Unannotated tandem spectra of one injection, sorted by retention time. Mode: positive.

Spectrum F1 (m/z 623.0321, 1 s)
623.032=100%; 540.003=88%; 477.983=37%; 558.015=32%; 475.987=20%; 393.960=19%; 455.981=17%; 413.968=13%;
415.965=12%; 541.005=10%; 331.940=10%; 351.947=7%; 457.977=5%; 329.945=5%; 289.926=4%; 353.943=4%;
478.980=4%; 291.921=4%

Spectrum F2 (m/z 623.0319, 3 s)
623.032=100%; 540.003=84%; 477.983=31%; 558.013=29%; 475.988=17%; 455.980=16%; 393.961=13%; 415.964=12%;
541.005=9%; 413.966=9%; 331.939=9%; 351.947=7%; 457.974=5%; 289.926=5%; 353.943=4%

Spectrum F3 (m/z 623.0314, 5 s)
623.031=100%; 540.003=93%; 558.013=34%; 477.984=34%; 475.988=20%; 393.960=18%; 455.980=18%; 415.963=13%;
413.967=11%; 331.941=9%; 541.006=9%; 351.948=7%; 457.977=5%; 269.917=4%; 289.927=4%; 559.019=4%

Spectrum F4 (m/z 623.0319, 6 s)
623.032=100%; 540.002=89%; 477.983=35%; 558.014=33%; 475.987=20%; 393.960=17%; 455.980=15%; 413.968=12%;
415.963=10%; 331.940=9%; 541.005=8%; 351.947=6%; 457.978=6%; 289.925=5%; 291.920=4%; 395.956=4%;
353.944=4%

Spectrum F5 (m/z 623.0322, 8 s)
623.032=100%; 540.003=93%; 477.983=37%; 558.014=33%; 475.987=22%; 455.981=19%; 393.961=18%; 413.970=14%;
415.964=13%; 541.007=10%; 331.939=10%; 289.925=8%; 351.947=7%; 457.974=6%; 353.942=5%; 478.983=4%;
559.020=4%; 287.929=4%

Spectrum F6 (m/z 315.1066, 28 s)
149.025=100%; 104.990=39%; 150.029=13%; 292.969=9%; 98.932=7%; 134.959=4%; 116.945=4%; 232.940=4%;
194.971=4%; 256.945=3%; 250.952=3%; 132.922=2%; 212.987=2%

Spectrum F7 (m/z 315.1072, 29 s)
149.025=100%; 104.990=41%; 98.931=16%; 116.944=11%; 150.028=11%; 292.972=9%; 194.972=6%; 134.961=6%;
274.955=5%; 105.994=5%; 232.942=3%; 256.948=3%; 214.930=2%

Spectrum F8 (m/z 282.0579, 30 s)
238.063=100%; 210.029=51%; 210.065=27%; 282.057=21%; 182.028=18%; 116.946=18%; 98.932=17%; 239.066=11%;
211.069=11%; 214.993=8%; 211.031=8%; 134.959=8%; 110.029=6%; 152.974=6%; 223.021=5%; 132.923=5%;
174.925=4%

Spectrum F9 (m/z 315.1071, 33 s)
149.024=100%; 104.990=44%; 98.930=12%; 150.031=10%; 292.966=7%; 116.946=6%; 274.958=6%; 105.997=5%;
194.973=3%; 289.054=3%; 176.961=3%; 256.940=3%; 212.984=2%

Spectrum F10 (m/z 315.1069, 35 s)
149.025=100%; 104.990=49%; 98.930=15%; 292.967=13%; 116.946=9%; 134.961=6%; 150.029=6%; 274.954=4%;
256.946=4%; 250.950=3%; 210.945=2%; 152.971=2%; 213.020=2%

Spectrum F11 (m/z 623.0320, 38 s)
623.032=100%; 540.002=88%; 477.983=33%; 558.014=31%; 475.987=19%; 455.980=18%; 393.959=17%; 415.963=13%;
413.968=11%; 541.005=9%; 331.940=8%; 351.947=7%; 289.925=5%; 457.976=4%; 287.931=4%; 353.944=4%

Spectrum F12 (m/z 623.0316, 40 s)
623.032=100%; 540.002=88%; 477.983=34%; 558.014=32%; 475.987=20%; 393.960=18%; 455.980=16%; 413.966=13%;
415.962=11%; 541.005=10%; 331.939=9%; 351.947=7%; 457.976=7%; 289.926=6%; 353.943=5%; 395.957=4%

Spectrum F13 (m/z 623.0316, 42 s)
623.032=100%; 540.002=86%; 558.014=32%; 477.984=31%; 393.960=17%; 475.987=17%; 455.980=16%; 413.968=12%;
415.961=11%; 331.939=10%; 541.006=9%; 351.946=7%; 457.976=5%; 353.943=5%; 289.924=5%; 559.018=4%;
395.956=4%; 290.910=4%

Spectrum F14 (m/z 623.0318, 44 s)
623.033=100%; 540.003=84%; 477.984=31%; 558.015=31%; 475.988=17%; 455.980=16%; 393.960=15%; 415.962=13%;
413.968=13%; 541.006=8%; 331.940=7%; 457.976=6%; 351.946=5%; 289.925=5%; 353.944=4%

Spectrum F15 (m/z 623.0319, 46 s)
623.032=100%; 540.004=81%; 477.984=29%; 558.014=28%; 393.960=18%; 475.988=18%; 455.980=14%; 415.963=12%;
413.969=9%; 331.940=9%; 541.005=9%; 351.947=8%; 289.926=5%; 353.945=5%; 457.978=4%

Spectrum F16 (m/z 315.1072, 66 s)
149.025=100%; 104.990=33%; 98.931=12%; 134.958=12%; 116.945=11%; 150.029=10%; 292.965=6%; 274.956=5%;
105.995=5%; 256.944=3%; 192.945=2%; 212.986=2%; 233.033=2%; 293.969=2%

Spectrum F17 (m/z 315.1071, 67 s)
149.025=100%; 104.992=40%; 292.967=13%; 98.931=9%; 150.028=6%; 274.957=5%; 105.995=4%; 116.946=3%;
250.956=3%; 289.049=3%; 134.958=3%; 194.971=3%; 154.901=2%; 176.956=2%; 179.032=2%; 256.943=2%;
152.970=2%; 196.994=2%

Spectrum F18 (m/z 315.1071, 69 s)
149.025=100%; 104.990=50%; 292.969=11%; 150.027=10%; 274.957=10%; 98.931=10%; 116.946=10%; 105.994=8%;
194.970=7%; 134.961=6%; 233.046=3%; 155.946=3%; 172.914=3%; 177.934=2%; 256.948=2%; 110.030=2%

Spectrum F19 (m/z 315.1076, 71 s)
149.025=100%; 104.991=29%; 98.930=19%; 292.969=13%; 116.944=7%; 105.994=6%; 274.956=5%; 150.032=5%;
152.976=4%; 194.974=4%; 212.984=4%; 134.958=2%; 289.093=2%; 196.982=2%

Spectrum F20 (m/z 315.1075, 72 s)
149.025=100%; 104.990=34%; 292.968=12%; 150.027=8%; 98.931=7%; 105.996=6%; 116.945=5%; 134.957=5%;
256.944=5%; 274.954=4%; 152.973=3%; 150.931=3%; 176.985=3%; 132.920=2%; 252.951=2%

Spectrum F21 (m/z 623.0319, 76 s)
623.032=100%; 540.003=84%; 477.984=34%; 558.014=30%; 475.989=20%; 393.959=16%; 455.981=14%; 413.968=12%;
415.964=12%; 541.006=9%; 331.939=8%; 351.946=8%; 353.944=6%; 269.917=4%; 289.926=4%; 457.978=4%;
559.019=4%; 478.984=4%

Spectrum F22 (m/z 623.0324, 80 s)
623.031=100%; 540.003=86%; 477.983=34%; 558.014=33%; 475.986=18%; 393.960=16%; 455.980=13%; 415.963=11%;
413.967=10%; 331.939=9%; 541.005=8%; 351.948=6%; 289.926=6%; 457.977=5%; 291.920=4%; 395.954=4%;
353.941=4%

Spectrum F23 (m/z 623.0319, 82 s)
623.032=100%; 540.003=88%; 477.984=34%; 558.014=31%; 475.988=20%; 393.960=16%; 455.979=14%; 415.964=14%;
413.968=11%; 541.005=9%; 331.939=8%; 351.947=8%; 289.927=6%; 457.978=5%; 353.945=4%; 478.985=4%

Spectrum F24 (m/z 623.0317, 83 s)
623.031=100%; 540.002=85%; 477.984=36%; 558.014=31%; 475.987=22%; 393.960=18%; 455.980=17%; 415.964=13%;
413.968=11%; 331.939=9%; 541.005=9%; 351.947=6%; 289.925=6%; 457.977=5%; 353.943=5%; 287.930=4%;
559.016=4%; 291.921=4%

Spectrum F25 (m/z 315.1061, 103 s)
149.025=100%; 104.990=28%; 98.931=15%; 150.028=11%; 292.966=8%; 152.973=6%; 116.947=4%; 274.958=4%;
134.958=4%; 194.969=3%; 250.953=3%; 290.901=2%

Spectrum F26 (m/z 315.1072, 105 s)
149.025=100%; 104.990=36%; 98.930=12%; 292.967=10%; 116.946=7%; 150.030=5%; 152.971=4%; 134.961=4%;
232.940=4%; 274.956=3%; 194.967=3%; 271.039=2%; 174.999=2%; 176.958=2%

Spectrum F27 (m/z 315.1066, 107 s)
149.025=100%; 104.990=43%; 98.931=12%; 292.970=9%; 134.958=7%; 150.029=7%; 274.955=6%; 116.944=6%;
176.956=4%; 150.937=3%; 172.908=3%; 250.956=3%; 105.994=3%; 190.915=3%; 256.940=3%; 233.052=3%;
229.016=2%; 194.976=2%

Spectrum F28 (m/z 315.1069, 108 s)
149.025=100%; 104.991=52%; 98.931=17%; 292.968=16%; 134.957=8%; 150.028=7%; 152.970=6%; 116.946=6%;
105.995=5%; 250.952=5%; 233.045=4%; 274.951=4%; 231.010=3%; 150.933=3%; 256.939=3%; 176.962=2%

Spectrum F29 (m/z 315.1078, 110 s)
149.025=100%; 104.990=36%; 292.967=11%; 98.931=10%; 116.944=8%; 150.029=8%; 134.960=6%; 274.958=6%;
176.959=3%; 105.995=3%; 152.978=3%; 151.030=2%; 212.984=2%

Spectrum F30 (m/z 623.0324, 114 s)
623.032=100%; 540.003=84%; 477.984=33%; 558.013=30%; 393.960=18%; 455.981=17%; 475.987=16%; 413.968=13%;
415.963=11%; 541.006=9%; 351.948=8%; 331.939=7%; 457.977=5%; 289.925=4%; 395.957=4%

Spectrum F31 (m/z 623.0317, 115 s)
623.032=100%; 540.003=82%; 477.983=33%; 558.013=30%; 475.987=19%; 393.960=17%; 455.980=15%; 415.962=13%;
413.968=11%; 331.939=9%; 541.005=8%; 351.946=6%; 289.924=5%; 457.976=5%; 478.984=4%; 395.956=4%;
353.942=4%; 269.916=4%

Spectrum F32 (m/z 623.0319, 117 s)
623.032=100%; 540.003=89%; 477.983=37%; 558.014=31%; 475.987=23%; 393.960=19%; 455.981=17%; 415.963=13%;
413.968=11%; 541.004=10%; 331.939=9%; 351.948=7%; 457.974=5%; 289.923=5%; 353.942=4%; 373.952=4%

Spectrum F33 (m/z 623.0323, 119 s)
623.031=100%; 540.003=85%; 558.014=32%; 477.983=31%; 475.988=18%; 393.961=17%; 455.981=16%; 415.963=12%;
413.968=11%; 541.007=9%; 331.940=8%; 351.947=7%; 289.926=5%; 457.977=5%

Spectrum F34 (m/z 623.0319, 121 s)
623.032=100%; 540.003=85%; 477.982=32%; 558.013=31%; 475.986=19%; 393.960=19%; 455.981=15%; 415.963=11%;
541.004=11%; 413.967=10%; 331.940=9%; 351.947=7%; 353.941=5%; 457.976=5%; 289.925=5%; 395.956=5%;
478.981=4%

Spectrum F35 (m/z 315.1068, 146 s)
149.025=100%; 104.991=35%; 292.967=11%; 150.030=10%; 116.945=7%; 98.932=6%; 274.956=4%; 240.078=4%;
105.994=3%; 110.028=3%; 194.973=3%; 233.042=3%; 214.933=2%; 151.027=2%; 268.900=2%

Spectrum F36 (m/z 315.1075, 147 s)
149.025=100%; 104.991=39%; 292.970=12%; 98.931=7%; 116.945=7%; 150.026=6%; 274.956=4%; 134.960=3%;
105.995=3%; 176.960=3%; 252.953=3%; 240.074=3%; 208.936=3%; 152.971=2%; 194.968=2%

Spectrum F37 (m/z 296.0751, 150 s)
296.075=100%; 236.047=38%; 268.041=24%; 194.973=16%; 132.922=16%; 98.930=11%; 176.961=10%; 134.958=10%;
268.091=9%; 110.031=9%; 292.968=9%; 240.043=8%; 116.943=8%; 168.949=6%; 208.017=5%; 173.932=5%;
164.963=5%; 242.109=4%

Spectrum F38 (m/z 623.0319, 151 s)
623.032=100%; 540.003=85%; 477.984=34%; 558.014=32%; 393.960=21%; 475.988=20%; 455.979=18%; 415.964=14%;
413.968=12%; 331.939=9%; 541.005=9%; 351.947=7%; 289.925=5%; 457.976=5%; 559.017=5%; 291.921=4%;
373.952=4%

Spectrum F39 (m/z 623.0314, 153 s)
623.033=100%; 540.003=84%; 477.983=34%; 558.014=33%; 455.980=18%; 475.987=17%; 393.960=17%; 415.964=12%;
413.968=10%; 541.007=9%; 331.939=8%; 289.926=6%; 457.977=6%; 351.947=6%; 478.984=4%

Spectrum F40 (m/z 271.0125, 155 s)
108.002=100%; 155.978=79%; 92.003=30%; 115.988=10%; 109.005=7%; 110.017=5%; 156.981=4%; 64.985=3%;
80.001=3%; 93.007=2%; 157.975=2%; 77.985=2%; 67.997=2%; 177.942=2%; 95.999=2%; 98.931=1%;
78.967=1%; 114.979=1%

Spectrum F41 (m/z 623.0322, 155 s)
623.032=100%; 540.003=77%; 477.983=29%; 558.015=28%; 475.988=17%; 393.961=17%; 455.981=13%; 415.965=10%;
413.967=9%; 541.005=8%; 331.940=8%; 457.977=5%; 289.926=5%; 351.946=4%; 353.941=4%; 291.922=4%

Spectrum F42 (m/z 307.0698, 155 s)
123.040=100%; 307.071=99%; 124.048=93%; 204.017=92%; 241.086=84%; 148.016=77%; 136.001=58%; 183.976=56%;
120.004=42%; 186.002=27%; 213.092=25%; 95.015=19%; 96.023=19%; 108.002=15%; 125.051=9%; 92.987=9%;
242.086=8%; 137.005=8%

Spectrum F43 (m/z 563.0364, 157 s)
292.997=100%; 362.999=20%; 155.978=17%; 293.999=16%; 271.012=14%; 344.988=13%; 294.994=12%; 311.009=6%;
279.073=5%; 363.999=3%; 295.100=3%; 345.987=3%; 108.002=3%; 289.994=3%; 312.007=3%; 204.020=3%;
272.015=2%; 157.977=2%

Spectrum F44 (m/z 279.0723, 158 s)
124.048=100%; 108.002=60%; 204.017=60%; 155.978=50%; 92.003=19%; 213.088=19%; 186.004=18%; 279.073=16%;
122.031=8%; 125.051=7%; 205.019=5%; 110.017=4%; 95.015=4%; 109.005=4%; 156.981=4%; 125.032=3%;
123.038=3%; 93.010=3%

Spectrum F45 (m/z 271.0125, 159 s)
108.002=100%; 155.978=71%; 92.003=35%; 115.987=13%; 110.017=8%; 156.981=5%; 109.005=5%; 80.000=3%;
93.006=3%; 157.974=3%; 64.986=3%; 67.996=2%; 95.999=2%; 271.011=2%; 177.944=2%; 120.015=2%;
77.985=1%

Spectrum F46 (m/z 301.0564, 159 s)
301.055=100%; 145.024=21%; 98.930=13%; 124.048=12%; 214.997=10%; 226.004=9%; 178.969=9%; 215.104=9%;
108.001=8%; 155.978=8%; 109.007=7%; 129.064=6%; 116.944=6%; 162.022=6%; 235.060=5%; 214.095=5%;
134.955=5%; 216.042=4%

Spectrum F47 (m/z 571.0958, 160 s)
301.057=100%; 292.995=16%; 302.060=14%; 279.072=12%; 303.054=7%; 362.996=4%; 204.018=4%; 155.978=3%;
344.985=3%; 226.001=3%; 371.055=2%; 295.099=2%; 280.070=2%; 124.046=1%; 319.063=1%; 326.971=1%

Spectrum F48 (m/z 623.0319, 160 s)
623.031=100%; 540.003=85%; 558.014=33%; 477.983=32%; 393.961=17%; 475.988=16%; 455.982=14%; 415.963=10%;
413.969=9%; 541.005=8%; 331.940=8%; 351.948=7%; 457.977=5%; 289.925=4%

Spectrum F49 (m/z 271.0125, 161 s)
108.002=100%; 155.978=75%; 92.003=36%; 115.987=14%; 110.018=8%; 109.005=7%; 156.980=4%; 93.007=4%;
157.973=3%; 64.985=2%; 177.945=2%; 67.996=2%; 80.000=2%; 95.999=2%; 271.009=1%; 198.063=1%

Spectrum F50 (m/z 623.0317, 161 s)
623.032=100%; 540.003=83%; 477.984=33%; 558.014=27%; 475.987=18%; 393.960=16%; 455.981=14%; 413.967=10%;
415.962=9%; 541.006=9%; 331.939=7%; 351.948=6%; 291.921=4%; 457.978=4%; 478.980=4%; 287.927=4%;
559.018=4%; 353.944=4%

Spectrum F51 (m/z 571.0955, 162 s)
301.056=100%; 302.059=18%; 292.997=15%; 226.004=4%; 303.053=4%; 293.999=3%; 279.069=3%; 294.989=2%;
362.994=2%; 271.009=2%; 295.100=2%; 146.033=2%; 344.990=2%; 311.012=2%; 280.082=1%; 352.923=1%;
293.122=1%; 295.137=1%

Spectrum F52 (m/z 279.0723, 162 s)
124.047=100%; 108.002=62%; 204.017=51%; 155.978=43%; 92.003=23%; 213.087=21%; 186.005=15%; 279.073=13%;
122.031=8%; 125.050=7%; 109.005=5%; 123.039=4%; 125.032=4%; 205.020=4%; 95.015=4%; 110.019=3%;
98.931=3%; 156.981=3%

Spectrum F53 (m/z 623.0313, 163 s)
623.031=100%; 540.003=83%; 477.982=31%; 558.013=28%; 475.988=16%; 393.960=16%; 455.980=13%; 415.963=10%;
413.967=10%; 541.005=9%; 331.939=7%; 351.947=6%; 289.926=5%; 457.976=4%

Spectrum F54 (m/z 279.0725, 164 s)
124.048=100%; 108.002=66%; 204.017=52%; 155.978=41%; 92.003=21%; 213.088=20%; 186.004=15%; 279.072=11%;
122.032=8%; 125.050=6%; 110.018=5%; 95.015=4%; 109.005=4%; 205.020=4%; 123.039=3%; 125.033=3%;
107.017=3%; 156.980=2%

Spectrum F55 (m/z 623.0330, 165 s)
623.031=100%; 540.003=78%; 477.983=33%; 558.014=25%; 455.981=14%; 393.961=13%; 475.988=13%; 413.967=11%;
415.964=10%; 541.005=8%; 331.940=7%; 351.947=6%; 289.926=4%; 291.921=4%

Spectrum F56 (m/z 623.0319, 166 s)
623.032=100%; 540.003=77%; 477.983=32%; 558.015=27%; 475.989=17%; 393.961=17%; 455.980=15%; 415.963=11%;
413.967=10%; 331.940=8%; 541.005=8%; 351.946=5%; 289.925=4%; 353.944=4%; 457.977=4%

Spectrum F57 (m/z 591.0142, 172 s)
306.986=100%; 308.984=31%; 307.990=12%; 155.978=8%; 376.991=6%; 285.001=6%; 325.001=5%; 378.981=3%;
358.977=3%; 108.001=3%; 309.983=3%; 287.001=2%; 326.994=1%; 359.981=1%

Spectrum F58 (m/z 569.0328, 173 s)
155.978=100%; 285.003=68%; 286.999=22%; 286.007=10%; 108.001=7%; 156.980=6%; 157.975=4%; 129.978=2%;
288.003=2%; 376.991=1%; 358.976=1%; 289.002=1%; 67.999=1%

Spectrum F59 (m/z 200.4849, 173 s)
98.931=100%; 116.945=59%; 134.959=40%; 152.974=14%; 185.946=5%; 155.978=3%; 108.003=3%; 139.964=2%;
185.051=2%; 99.935=2%; 157.981=2%; 152.937=2%; 194.962=2%; 153.976=2%; 176.951=2%; 175.993=2%;
114.912=2%; 71.901=1%

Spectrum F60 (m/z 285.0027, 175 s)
108.002=100%; 155.978=85%; 92.003=37%; 129.978=10%; 110.018=8%; 156.982=5%; 109.005=5%; 64.985=4%;
80.000=3%; 157.973=3%; 95.999=2%; 131.975=2%; 93.007=2%; 67.997=2%; 184.045=1%; 219.018=1%;
78.969=1%; 120.015=1%

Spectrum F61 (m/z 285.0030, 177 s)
108.002=100%; 155.978=74%; 92.003=35%; 129.979=9%; 110.018=8%; 109.005=6%; 156.982=3%; 79.999=3%;
95.999=3%; 157.975=2%; 64.986=2%; 131.976=2%; 93.007=2%; 67.996=2%; 78.968=1%; 120.015=1%;
184.044=1%; 77.985=1%

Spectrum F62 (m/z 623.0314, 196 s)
623.032=100%; 540.003=84%; 558.015=27%; 477.983=27%; 475.988=18%; 393.959=17%; 455.982=15%; 415.964=11%;
413.967=9%; 541.005=8%; 351.949=8%; 331.938=7%; 289.925=5%; 457.975=4%; 353.942=4%

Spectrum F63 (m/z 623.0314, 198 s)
623.032=100%; 540.003=84%; 558.014=33%; 477.984=33%; 475.987=21%; 455.981=16%; 393.960=15%; 413.968=13%;
415.964=12%; 541.003=10%; 331.940=9%; 351.945=6%; 457.976=5%; 289.924=5%; 353.944=4%; 559.016=4%

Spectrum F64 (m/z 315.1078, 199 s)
149.025=100%; 104.990=38%; 150.028=11%; 98.931=9%; 292.968=7%; 84.033=7%; 129.064=6%; 116.947=5%;
134.960=4%; 110.028=4%; 86.050=3%; 274.957=3%; 268.160=3%; 226.941=3%; 184.923=3%; 105.995=3%;
208.934=3%; 231.026=2%

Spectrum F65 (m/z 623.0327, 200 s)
623.032=100%; 540.003=78%; 477.983=32%; 558.014=27%; 475.987=18%; 393.961=16%; 455.980=15%; 415.964=13%;
413.969=10%; 541.003=8%; 331.938=8%; 351.947=7%; 457.976=5%; 289.924=5%; 353.943=5%

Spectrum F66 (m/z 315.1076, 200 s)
149.025=100%; 156.044=60%; 104.990=46%; 157.974=23%; 313.066=18%; 98.931=16%; 108.003=15%; 150.027=12%;
157.048=11%; 155.977=10%; 194.970=9%; 226.941=8%; 173.029=8%; 274.955=8%; 116.947=7%; 155.037=7%;
245.081=7%; 129.063=6%

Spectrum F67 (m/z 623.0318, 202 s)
311.065=100%; 623.032=94%; 540.003=68%; 558.015=24%; 477.983=23%; 475.988=15%; 312.068=14%; 393.960=13%;
455.980=12%; 415.962=9%; 156.043=9%; 413.967=8%; 541.006=7%; 155.978=7%; 331.938=7%; 351.947=6%;
313.066=5%; 289.925=4%

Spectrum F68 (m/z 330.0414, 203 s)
149.025=100%; 311.061=12%; 104.989=11%; 150.027=7%; 156.043=6%; 110.028=6%; 245.081=6%; 257.092=6%;
121.045=6%; 160.976=5%; 123.038=5%; 247.032=5%; 225.041=4%; 284.075=4%; 102.012=4%; 170.024=4%;
108.000=4%; 140.962=4%

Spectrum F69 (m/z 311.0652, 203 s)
156.043=100%; 108.002=40%; 155.978=36%; 311.065=13%; 154.027=13%; 92.003=12%; 245.081=12%; 155.035=9%;
173.027=8%; 217.998=7%; 157.046=7%; 230.056=5%; 157.014=5%; 141.017=4%; 127.011=3%; 109.005=3%;
110.018=3%; 156.981=3%

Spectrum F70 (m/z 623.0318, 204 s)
623.032=100%; 540.003=80%; 477.983=32%; 558.015=27%; 475.988=15%; 393.960=13%; 455.981=13%; 415.963=11%;
413.969=10%; 541.007=8%; 331.938=7%; 351.947=6%; 311.066=5%; 353.942=5%; 457.975=5%

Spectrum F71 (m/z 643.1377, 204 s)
333.049=100%; 337.093=26%; 334.050=22%; 602.020=7%; 335.047=5%; 385.040=3%; 338.096=2%; 175.003=2%;
215.105=2%; 600.205=2%; 323.152=2%; 311.068=2%

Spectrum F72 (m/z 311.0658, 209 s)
156.043=100%; 108.001=45%; 155.978=39%; 311.067=21%; 154.027=19%; 245.079=13%; 155.036=13%; 173.026=13%;
238.065=11%; 92.003=10%; 157.049=9%; 230.058=9%; 217.998=8%; 110.028=8%; 149.025=7%; 282.059=7%;
210.030=6%; 141.018=5%

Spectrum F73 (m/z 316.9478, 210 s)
149.025=100%; 104.990=20%; 150.027=20%; 292.966=8%; 134.958=7%; 256.946=7%; 234.934=5%; 274.962=5%;
129.064=5%; 175.002=4%; 71.018=4%; 194.970=4%; 158.941=4%; 252.953=4%; 86.048=3%; 116.944=3%;
194.916=3%; 215.969=3%

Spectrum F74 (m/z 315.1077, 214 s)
149.025=100%; 104.991=34%; 150.028=12%; 116.947=8%; 134.959=7%; 105.994=6%; 292.965=5%; 84.035=4%;
274.956=4%; 129.063=4%; 252.951=4%; 110.027=4%; 98.930=4%; 194.968=3%; 163.004=3%; 107.042=3%;
86.050=3%; 176.961=3%

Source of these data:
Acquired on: impact HD
Run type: pooled QC
Project: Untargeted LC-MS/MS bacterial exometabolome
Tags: Natural products
